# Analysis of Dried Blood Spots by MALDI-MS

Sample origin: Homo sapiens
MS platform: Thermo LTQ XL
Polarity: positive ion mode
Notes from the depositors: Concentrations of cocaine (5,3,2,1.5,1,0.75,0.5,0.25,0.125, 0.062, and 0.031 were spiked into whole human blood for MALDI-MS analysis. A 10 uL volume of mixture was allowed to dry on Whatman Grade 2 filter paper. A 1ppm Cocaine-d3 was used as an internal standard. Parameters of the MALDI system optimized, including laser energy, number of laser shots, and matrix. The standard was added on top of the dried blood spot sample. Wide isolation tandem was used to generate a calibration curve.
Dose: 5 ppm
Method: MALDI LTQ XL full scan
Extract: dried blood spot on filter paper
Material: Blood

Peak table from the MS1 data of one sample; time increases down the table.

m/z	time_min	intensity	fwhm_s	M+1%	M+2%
194.1	0.25	6.1e3	8	-	-
499.8	0.25	5.7e3	2	-	-
436.9	0.25	4.3e3	2	-	-
396.8	0.25	3.3e3	4	-	-
475.8	0.25	3.0e3	4	-	-
126.1	0.25	2.5e3	4	-	-
469.0	0.25	1.3e4	9	-	-
472.2	0.25	1.1e4	6	-	-
280.1	0.25	1.0e4	4	-	-
363.2	0.25	9.4e3	7	-	-
480.1	0.25	9.2e3	17	-	-
449.2	0.25	8.4e3	7	-	-
464.2	0.25	8.3e3	10	-	-
362.8	0.25	7.4e3	4	-	-
336.3	0.25	7.0e3	2	-	-
412.7	0.25	3.0e3	4	-	-
464.7	0.25	2.9e3	3	-	-
473.8	0.25	2.4e3	2	-	-
160.2	0.25	1.8e3	2	-	-
108.2	0.25	1.2e3	2	-	-
85.2	0.25	4.8e2	1	-	-
117.7	0.25	3.2e2	2	-	-
490.2	0.26	6.9e3	9	-	-
461.7	0.26	3.1e3	4	-	-
207.7	0.26	6.8e2	3	-	-
254.1	0.26	9.6e3	3	-	-
479.1	0.26	9.1e3	9	-	-
357.1	0.26	8.2e3	5	-	-
213.2	0.26	6.8e3	3	-	-
115.1	0.26	6.7e3	5	-	-
432.8	0.26	5.0e3	4	-	-
157.2	0.26	4.8e3	5	-	-
337.7	0.26	3.3e3	4	-	-
386.7	0.26	2.9e3	4	-	-
164.1	0.26	2.4e3	5	-	-
383.6	0.26	1.7e3	3	-	-
99.1	0.26	1.5e3	9	-	-
258.6	0.26	1.2e3	1	-	-
462.3	0.27	6.9e3	4	-	-
442.2	0.27	6.8e3	9	-	-
370.2	0.27	5.9e3	3	-	-
246.3	0.27	3.1e3	2	-	-
287.6	0.27	1.1e3	2	-	-
89.1	0.27	1.9e2	2	-	-
88.0	0.27	1.7e2	2	-	-
92.0	0.27	1.4e2	2	-	-
88.5	0.27	1.3e-02	2	-	-
445.2	0.27	9.0e3	10	-	-
473.1	0.27	8.7e3	4	-	-
402.2	0.27	8.7e3	5	-	-
447.3	0.27	7.5e3	5	-	-
440.6	0.27	3.5e3	4	-	-
423.7	0.27	2.7e3	6	-	-
103.3	0.28	1.4e3	4	-	-
199.6	0.28	1.0e3	3	-	-
86.0	0.28	2.6e2	1	-	-
86.7	0.28	2.8e-02	4	-	-
466.1	0.28	2.4e4	14	-	-
482.2	0.28	1.9e4	10	-	-
273.1	0.28	1.2e4	2	-	-
405.1	0.28	1.1e4	7	-	-
443.1	0.28	8.7e3	12	-	-
487.2	0.28	8.0e3	3	-	-
222.1	0.28	7.7e3	6	-	-
341.7	0.28	5.4e3	2	-	-
436.8	0.28	4.2e3	3	-	-
417.7	0.28	2.8e3	2	-	-
116.2	0.28	1.6e3	3	-	-
160.8	0.28	8.0e2	4	-	-
92.2	0.28	4.0e2	2	-	-
83.9	0.28	3.5e2	2	-	-
85.0	0.28	2.4e2	2	-	-
87.2	0.28	1.5e2	2	-	-
349.1	0.29	4.4e4	2	-	-
363.0	0.29	3.5e4	3	-	-
318.2	0.29	3.2e4	2	-	-
368.5	0.29	3.1e4	2	-	-
368.2	0.29	2.9e4	2	-	-
130.2	0.29	2.8e4	2	-	-
332.1	0.29	2.8e4	2	-	-
333.1	0.29	2.4e4	3	-	-
336.1	0.29	2.3e4	2	-	-
369.4	0.29	2.2e4	2	-	-
322.1	0.29	2.1e4	2	-	-
346.1	0.29	1.8e4	2	-	-
377.1	0.29	1.8e4	4	-	-
334.2	0.29	1.7e4	4	-	-
347.1	0.29	1.7e4	9	-	-
334.1	0.29	1.7e4	3	-	-
366.1	0.29	1.7e4	2	-	-
165.1	0.29	1.7e4	4	-	-
323.2	0.29	1.4e4	4	-	-
468.0	0.29	1.4e4	6	-	-
362.2	0.29	1.4e4	8	-	-
378.1	0.29	1.4e4	6	-	-
192.1	0.29	1.4e4	6	-	-
410.2	0.29	1.3e4	2	-	-
383.1	0.29	1.3e4	7	-	-
207.1	0.29	1.3e4	3	-	-
376.1	0.29	1.3e4	11	-	-
485.1	0.29	1.2e4	11	-	-
386.1	0.29	1.2e4	11	-	-
343.1	0.29	1.2e4	9	-	-
385.1	0.29	1.2e4	13	-	-
435.2	0.29	1.2e4	8	-	-
358.1	0.29	1.2e4	5	-	-
344.2	0.29	1.2e4	7	-	-
357.1	0.29	1.2e4	8	-	-
470.1	0.29	1.1e4	7	-	-
328.1	0.29	1.1e4	6	-	-
433.2	0.29	1.1e4	7	-	-
289.1	0.29	1.1e4	3	-	-
370.1	0.29	1.1e4	3	-	-
493.1	0.29	1.0e4	13	-	-
401.1	0.29	9.8e3	11	-	-
137.1	0.29	9.7e3	1	-	-
411.1	0.29	9.5e3	5	-	-
492.1	0.29	9.4e3	14	-	-
217.2	0.29	9.2e3	4	-	-
287.2	0.29	9.2e3	7	-	-
427.1	0.29	9.0e3	13	-	-
355.1	0.29	9.0e3	10	-	-
478.1	0.29	8.9e3	7	-	-
374.1	0.29	8.9e3	8	-	-
404.3	0.29	8.9e3	3	-	-
454.1	0.29	8.8e3	10	-	-
395.3	0.29	8.7e3	4	-	-
432.1	0.29	8.6e3	7	-	-
354.1	0.29	8.6e3	9	-	-
451.1	0.29	8.5e3	6	-	-
173.1	0.29	8.4e3	2	-	-
312.3	0.29	8.3e3	4	-	-
494.0	0.29	8.2e3	8	-	-
270.1	0.29	8.0e3	6	-	-
163.2	0.29	8.0e3	4	-	-
446.1	0.29	7.8e3	9	-	-
136.2	0.29	7.6e3	2	-	-
477.1	0.29	7.5e3	13	-	-
408.3	0.29	7.2e3	5	-	-
300.1	0.29	7.1e3	4	-	-
143.2	0.29	7.1e3	2	-	-
296.1	0.29	6.8e3	8	-	-
248.2	0.29	6.6e3	5	-	-
170.2	0.29	6.5e3	4	-	-
488.1	0.29	6.3e3	8	-	-
259.2	0.29	6.2e3	5	-	-
187.2	0.29	6.2e3	4	-	-
214.2	0.29	5.9e3	3	-	-
121.2	0.29	5.8e3	2	-	-
407.9	0.29	5.8e3	2	-	-
147.2	0.29	5.6e3	3	-	-
249.2	0.29	5.6e3	2	-	-
108.2	0.29	5.6e3	3	-	-
119.2	0.29	5.5e3	2	-	-
272.1	0.29	5.3e3	8	-	-
370.7	0.29	5.3e3	2	-	-
427.6	0.29	5.1e3	2	-	-
401.7	0.29	5.1e3	3	-	-
145.2	0.29	5.0e3	2	-	-
146.1	0.29	5.0e3	3	-	-
311.8	0.29	5.0e3	2	-	-
96.2	0.29	4.9e3	2	-	-
124.2	0.29	4.7e3	3	-	-
123.2	0.29	4.2e3	3	-	-
100.2	0.29	4.1e3	7	-	-
149.1	0.29	4.1e3	3	-	-
188.1	0.29	3.9e3	3	-	-
94.2	0.29	3.9e3	2	-	-
409.7	0.29	3.7e3	3	-	-
125.2	0.29	3.7e3	3	-	-
150.1	0.29	3.6e3	5	-	-
140.2	0.29	3.1e3	2	-	-
107.2	0.29	3.1e3	2	-	-
102.1	0.29	3.0e3	11	-	-
148.2	0.29	2.9e3	2	-	-
98.2	0.29	2.8e3	3	-	-
93.2	0.29	2.2e3	2	-	-
101.1	0.29	2.0e3	6	-	-
86.2	0.29	8.5e2	3	-	-
83.2	0.29	5.4e2	3	-	-
85.1	0.29	2.7e2	4	-	-
90.3	0.29	1.8e-06	2	-	-
499.1	0.30	1.8e4	8	-	-
399.1	0.30	9.5e3	7	-	-
218.2	0.30	8.5e3	6	-	-
419.2	0.30	8.4e3	2	-	-
405.5	0.30	7.1e3	4	-	-
237.1	0.30	6.5e3	5	-	-
118.2	0.30	3.0e3	3	-	-
91.9	0.30	1.3e2	2	-	-
497.1	0.31	3.1e4	8	-	-
432.2	0.31	8.2e3	10	-	-
450.1	0.31	7.9e3	8	-	-
499.8	0.31	6.5e3	8	-	-
489.6	0.31	3.7e3	3	-	-
91.2	0.31	1.2e3	4	-	-
115.8	0.31	2.8e2	6	-	-
92.7	0.31	1.3e2	3	-	-
335.1	0.31	5.3e4	1	-	-
321.1	0.31	4.0e4	1	-	-
349.1	0.31	3.2e4	1	-	-
364.1	0.31	2.2e4	7	-	-
382.1	0.31	2.0e4	3	-	-
368.1	0.31	1.7e4	1	-	-
482.5	0.31	1.0e4	4	-	-
413.1	0.31	1.0e4	5	-	-
350.8	0.31	9.2e3	2	-	-
384.2	0.31	8.8e3	6	-	-
458.1	0.31	8.7e3	13	-	-
457.1	0.31	8.6e3	9	-	-
411.2	0.31	7.5e3	2	-	-
425.1	0.31	7.0e3	11	-	-
490.3	0.31	6.8e3	2	-	-
406.3	0.31	6.6e3	5	-	-
452.2	0.31	6.6e3	11	-	-
474.2	0.31	6.6e3	9	-	-
401.3	0.31	6.4e3	2	-	-
258.1	0.31	6.1e3	5	-	-
431.2	0.31	5.2e3	3	-	-
197.2	0.31	3.9e3	4	-	-
123.1	0.31	3.8e3	3	-	-
245.8	0.31	2.5e3	1	-	-
479.4	0.32	7.1e3	3	-	-
221.9	0.32	3.6e3	2	-	-
386.8	0.32	3.0e3	3	-	-
187.7	0.32	8.9e2	2	-	-
93.9	0.32	4.9e2	2	-	-
89.1	0.32	3.8e2	1	0	-
464.8	0.32	5.4e3	4	-	-
491.6	0.32	2.6e3	3	-	-
439.7	0.32	2.2e3	2	-	-
418.1	0.33	1.0e4	8	-	-
436.1	0.33	8.5e3	2	-	-
421.3	0.33	7.2e3	3	-	-
460.2	0.33	7.1e3	8	-	-
471.2	0.34	1.1e4	3	-	-
453.1	0.34	7.8e3	5	-	-
244.2	0.34	7.0e3	3	-	-
105.2	0.34	4.2e3	6	-	-
463.7	0.34	2.6e3	8	-	-
475.8	0.34	2.0e3	1	-	-
276.2	0.35	1.2e4	4	-	-
378.2	0.35	1.0e4	5	-	-
369.1	0.35	8.8e3	3	-	-
395.2	0.35	6.4e3	5	-	-
499.9	0.35	5.3e3	3	-	-
93.1	0.35	1.5e3	2	-	-
88.1	0.35	2.9e2	1	-	-
97.7	0.35	2.3e2	2	-	-
85.9	0.35	1.6e2	2	-	-
224.1	0.35	5.1e4	4	-	-
483.0	0.35	1.7e4	11	-	-
495.1	0.35	1.6e4	5	-	-
337.1	0.35	1.5e4	9	-	-
456.1	0.35	9.3e3	10	-	-
486.2	0.35	7.1e3	7	-	-
424.1	0.35	6.1e3	6	-	-
489.3	0.35	6.1e3	3	-	-
454.3	0.35	5.9e3	5	-	-
422.1	0.35	5.3e3	3	-	-
389.7	0.35	3.1e3	2	-	-
487.8	0.35	2.9e3	8	-	-
379.7	0.35	2.3e3	3	-	-
89.3	0.35	2.6e2	1	0	-
89.8	0.35	1.9e-02	1	-	-
280.1	0.36	1.3e4	8	-	-
315.1	0.36	1.2e4	2	-	-
468.1	0.36	1.2e4	3	-	-
243.2	0.36	1.0e4	4	-	-
354.1	0.36	9.6e3	5	-	-
213.1	0.36	9.5e3	4	-	-
455.2	0.36	8.5e3	6	-	-
340.2	0.36	8.4e3	4	-	-
414.8	0.36	3.6e3	4	-	-
280.2	0.37	9.7e3	3	-	-
420.1	0.37	8.6e3	6	-	-
480.2	0.37	8.2e3	7	-	-
374.1	0.37	7.6e3	6	-	-
433.1	0.37	7.2e3	5	-	-
491.2	0.37	5.6e3	5	-	-
384.6	0.37	3.9e3	3	-	-
405.7	0.37	3.8e3	4	-	-
162.2	0.37	1.5e3	4	-	-
125.6	0.37	7.0e2	2	-	-
92.9	0.37	2.1e2	2	-	-
181.2	0.37	1.4e4	2	-	-
470.2	0.37	1.0e4	4	-	-
407.2	0.37	8.9e3	4	-	-
392.2	0.37	8.9e3	4	-	-
379.1	0.37	8.5e3	7	-	-
463.1	0.37	7.8e3	2	-	-
462.3	0.37	7.7e3	3	-	-
143.2	0.37	4.6e3	5	-	-
133.2	0.37	3.0e3	4	-	-
103.1	0.37	2.0e3	4	-	-
84.8	0.37	8.7e-02	1	-	-
136.2	0.38	2.7e4	3	-	-
358.8	0.38	2.6e4	2	33	-
358.0	0.38	1.7e4	2	-	-
348.1	0.38	1.5e4	2	-	-
120.2	0.38	1.4e4	4	-	-
139.2	0.38	1.2e4	4	-	-
328.1	0.38	1.1e4	6	-	-
322.2	0.38	1.0e4	5	-	-
94.2	0.38	1.0e4	2	-	-
196.2	0.38	1.0e4	2	-	-
352.1	0.38	9.9e3	3	-	-
159.2	0.38	9.9e3	3	-	-
344.1	0.38	9.1e3	3	-	-
232.2	0.38	7.4e3	2	-	-
95.2	0.38	7.3e3	2	-	-
349.2	0.38	7.2e3	3	-	-
492.2	0.38	7.0e3	6	-	-
247.2	0.38	6.9e3	2	-	-
123.2	0.38	6.2e3	3	-	-
452.7	0.38	4.5e3	5	-	-
122.2	0.38	3.8e3	3	-	-
97.2	0.38	3.6e3	3	-	-
127.1	0.38	3.4e3	4	-	-
395.8	0.38	3.2e3	3	-	-
108.2	0.38	3.2e3	3	-	-
472.7	0.38	3.0e3	5	-	-
99.2	0.38	2.9e3	4	-	-
410.7	0.38	2.1e3	4	-	-
93.2	0.38	1.3e3	3	-	-
185.0	0.38	5.7e4	2	16	-
111.0	0.38	4.4e4	1	-	-
369.3	0.38	2.6e4	1	37	-
496.1	0.38	1.8e4	9	-	-
409.1	0.38	1.7e4	1	-	-
155.2	0.38	1.6e4	3	-	-
494.1	0.38	1.5e4	2	-	-
246.2	0.38	1.4e4	2	-	-
493.2	0.38	1.2e4	4	-	-
370.1	0.38	1.2e4	4	-	-
399.1	0.38	1.1e4	4	-	-
156.2	0.38	1.1e4	2	-	-
351.2	0.38	1.1e4	2	-	-
342.1	0.38	1.0e4	7	-	-
357.2	0.38	1.0e4	4	-	-
465.6	0.38	9.4e3	3	-	-
157.1	0.38	9.3e3	3	-	-
485.2	0.38	7.4e3	2	-	-
448.8	0.38	7.0e3	1	-	-
397.6	0.38	6.8e3	3	-	-
133.1	0.38	5.9e3	3	-	-
398.7	0.38	5.8e3	3	-	-
160.1	0.38	5.0e3	3	-	-
421.6	0.38	3.6e3	4	-	-
453.7	0.38	3.2e3	3	-	-
350.2	0.39	1.2e4	12	-	-
430.2	0.39	7.6e3	2	-	-
480.3	0.39	6.1e3	2	-	-
461.1	0.39	5.5e3	4	-	-
121.2	0.39	4.9e3	6	-	-
407.7	0.39	3.9e3	6	-	-
447.7	0.39	3.6e3	5	-	-
150.2	0.39	3.6e3	6	-	-
151.2	0.39	3.5e3	5	-	-
102.2	0.39	3.1e3	3	-	-
383.7	0.39	2.5e3	3	-	-
107.2	0.39	2.3e3	6	-	-
112.2	0.40	1.8e4	3	-	-
266.2	0.40	1.5e4	8	-	-
129.2	0.40	1.4e4	4	-	-
101.2	0.40	5.2e3	2	-	-
126.2	0.40	5.0e3	4	-	-
109.2	0.40	4.8e3	9	-	-
458.4	0.40	3.3e3	2	-	-
135.2	0.40	2.9e3	4	-	-
417.6	0.40	1.9e3	3	-	-
433.7	0.40	1.8e3	2	-	-
404.6	0.40	5.4e3	4	-	-
127.3	0.40	5.3e3	5	-	-
113.1	0.41	1.9e4	3	-	-
100.3	0.41	8.0e3	7	-	-
131.2	0.41	7.9e3	6	-	-
210.8	0.42	5.7e4	3	-	-
183.6	0.42	5.7e4	1	-	-
210.5	0.42	5.7e4	2	-	-
210.2	0.42	5.6e4	2	-	-
182.0	0.42	5.6e4	2	-	-
209.9	0.42	5.6e4	2	-	-
211.1	0.42	5.5e4	1	-	-
235.3	0.42	5.3e4	3	-	-
208.3	0.42	5.3e4	4	-	-
199.1	0.42	5.2e4	2	-	-
419.1	0.42	5.2e4	2	-	-
233.3	0.42	5.2e4	3	-	-
200.3	0.42	5.1e4	2	-	-
417.1	0.42	5.1e4	2	-	-
437.1	0.42	5.1e4	2	-	-
200.0	0.42	5.1e4	4	-	-
182.3	0.42	5.0e4	1	-	-
183.2	0.42	5.0e4	2	-	-
235.0	0.42	5.0e4	2	-	-
163.1	0.42	4.9e4	2	-	-
181.2	0.42	4.9e4	2	-	-
209.2	0.42	4.8e4	2	-	-
394.3	0.42	4.7e4	2	-	-
